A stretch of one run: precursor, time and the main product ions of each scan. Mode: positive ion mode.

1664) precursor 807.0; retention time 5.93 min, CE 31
394.8 334
413.3 277
523.5 358
662.6 302
667.1 358
668.4 646
679.0 348
717.8 466
733.1 508
734.0 427
737.3 357
741.1 371
743.4 999
749.7 427
762.5 759
771.9 450
775.1 716
777.3 706
780.8 314
788.5 383
789.8 695
795.2 627

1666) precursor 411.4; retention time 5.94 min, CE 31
213.2 759
215.4 289
241.1 368
246.3 952
253.1 627
256.4 323
278.9 545
280.5 370
285.2 716
299.2 386
323.1 474
338.0 698
347.2 545
351.3 310
366.0 287
367.1 865
368.3 458
378.3 796
379.0 297
382.1 999
398.8 362
411.4 755

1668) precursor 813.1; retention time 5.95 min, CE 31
417.4 999
418.5 112

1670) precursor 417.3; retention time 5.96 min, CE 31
175.1 95
284.2 46
305.2 999
306.3 405
353.7 30
360.4 80
373.5 51
385.7 38
398.2 32
403.1 53

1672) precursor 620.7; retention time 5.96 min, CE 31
225.0 106
254.8 54
309.2 64
310.2 64
311.2 141
319.5 48
323.0 63
366.0 118
367.0 351
367.6 94
375.9 45
422.1 602
423.1 999
424.0 255
447.1 45
461.3 48
465.2 137
467.2 69
576.5 65
577.3 405
578.4 70
579.3 91

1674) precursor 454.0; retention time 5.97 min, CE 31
254.4 72
301.2 95
310.8 111
341.1 77
342.4 81
355.3 81
361.6 80
363.8 999
364.9 127
381.0 78
393.1 199
396.6 103
406.9 116
408.2 141
408.9 244
410.8 87
421.2 527
422.2 194
423.1 175
425.2 248
435.4 263
436.6 163

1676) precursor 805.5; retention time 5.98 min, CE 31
410.9 351
498.1 374
507.4 371
649.3 802
673.3 373
704.0 448
722.7 662
732.1 444
744.7 414
758.1 728
763.2 485
767.7 371
769.4 361
772.1 645
773.1 324
782.2 621
784.9 334
785.7 339
787.4 999
788.1 313
789.8 477
790.8 625

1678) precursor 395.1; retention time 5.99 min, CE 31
153.0 999
264.1 74
264.8 254

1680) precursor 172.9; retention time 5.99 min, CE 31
141.0 999

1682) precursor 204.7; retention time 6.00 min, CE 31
149.1 58
154.1 31
157.1 31
158.1 65
159.0 97
160.1 157
161.0 999
162.1 34
163.2 37
169.9 96
172.1 51
172.9 107
177.1 37
179.0 239
186.1 140
187.1 339
188.0 35

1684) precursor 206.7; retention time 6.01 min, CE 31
109.1 67
133.1 91
135.1 60
149.1 65
151.1 180
160.1 101
161.1 454
162.0 352
163.0 712
164.0 63
165.0 116
173.9 999
175.1 673
177.1 332
178.2 113
179.0 318
188.2 310
189.1 366
190.0 76
191.3 144
192.4 106
194.9 90

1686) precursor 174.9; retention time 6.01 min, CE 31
143.1 999

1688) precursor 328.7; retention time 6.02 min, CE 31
296.8 999
314.6 77

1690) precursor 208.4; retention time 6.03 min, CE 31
99.2 89
124.1 37
137.2 35
138.3 56
139.1 163
151.1 45
162.1 37
163.0 148
164.1 187
165.1 205
167.1 201
176.0 243
177.0 694
179.0 999
180.1 38
181.2 116
189.1 85
190.1 133
191.1 361
192.1 51
193.0 35
195.0 226

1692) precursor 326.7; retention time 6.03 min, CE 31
294.7 999
312.7 89

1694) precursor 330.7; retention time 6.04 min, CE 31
297.8 376
298.8 999
315.7 41
316.7 83

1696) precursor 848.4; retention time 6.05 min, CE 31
549.5 999
551.4 87
575.4 701
577.5 501
603.4 204
831.5 153

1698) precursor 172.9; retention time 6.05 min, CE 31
141.1 999

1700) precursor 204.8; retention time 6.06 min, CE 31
149.0 34
158.0 61
159.0 69
160.1 123
161.0 999
162.1 38
169.1 30
170.0 87
172.0 66
173.0 80
176.1 37
177.2 54
179.1 177
186.1 174
187.1 334
188.1 41

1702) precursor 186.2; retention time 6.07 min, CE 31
110.1 440
111.2 60
123.2 257
126.2 70
139.1 98
140.3 66
141.1 91
142.0 92
143.0 72
149.1 63
150.3 32
151.2 125
153.1 230
154.0 216
155.0 34
157.0 70
158.1 37
167.1 527
168.3 357
169.0 999
170.1 36

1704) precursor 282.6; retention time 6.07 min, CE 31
153.1 121
177.1 106
207.1 144
222.4 81
223.1 181
236.1 329
237.0 459
238.0 133
239.1 359
247.2 113
249.9 678
251.0 739
252.0 101
253.0 166
254.0 105
255.0 160
264.2 331
265.0 999
266.0 166
266.9 96
267.9 169
268.9 110

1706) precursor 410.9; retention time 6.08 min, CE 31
153.1 999
154.1 839
265.8 216
278.8 270
279.8 178
335.0 377
336.0 215
347.2 161
349.1 436
350.1 439
350.9 868
364.1 270
365.1 508
367.2 410
368.5 202
377.7 196
378.3 737
379.0 506
382.2 166
392.3 516
393.2 385
395.9 163

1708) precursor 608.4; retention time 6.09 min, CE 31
311.4 32
323.3 282
324.3 57
337.3 30
558.8 50
559.5 108
573.4 106
575.1 49
589.4 132
590.4 568
591.3 999

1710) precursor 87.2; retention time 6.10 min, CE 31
55.1 999
57.1 101
69.1 548

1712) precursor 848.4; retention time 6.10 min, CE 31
549.5 999
551.5 96
575.5 731
577.4 478
603.6 200
831.4 194

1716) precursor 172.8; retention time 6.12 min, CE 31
141.0 999

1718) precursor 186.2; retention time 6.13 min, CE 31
110.1 647
111.2 106
123.1 228
125.2 65
126.2 86
139.2 97
140.2 96
141.1 117
142.1 94
143.0 118
149.2 59
150.2 37
151.1 154
153.0 221
154.1 178
155.0 41
157.1 102
158.2 47
159.0 47
167.1 588
168.3 339
169.1 999

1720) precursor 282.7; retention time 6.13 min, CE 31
153.0 728
176.9 151
195.0 95
218.9 115
223.1 252
235.4 96
236.1 127
237.0 406
238.0 184
239.1 329
247.2 240
249.9 703
251.0 754
253.0 122
254.1 122
255.0 170
264.3 530
265.1 999
266.0 224
266.9 193
268.1 113
268.9 89

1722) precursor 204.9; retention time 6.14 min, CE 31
158.1 32
159.0 90
160.3 87
161.1 999
162.0 31
169.2 34
172.0 65
173.0 38
176.1 32
177.1 49
178.9 220
186.1 220
187.1 220

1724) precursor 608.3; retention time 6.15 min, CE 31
559.4 120
589.4 50
590.6 343
591.3 999

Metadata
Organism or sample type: Rattus norvegicus
Instrument: Thermo Q Exactive Orbitrap
Study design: Study of cerebral metabolite pools in rat brain after acute cocaine injection and after withdrawal following repeated cocaine, compared with controls.
Material: brain tissue
Method: positive mode, reversed phase C18-PFP
Sample: chromatography: Reversed phase; ACE Excel 2 C18-PFP (100 x 2.1mm, 2um)
Project: Cocaine administration and withdrawal
Repository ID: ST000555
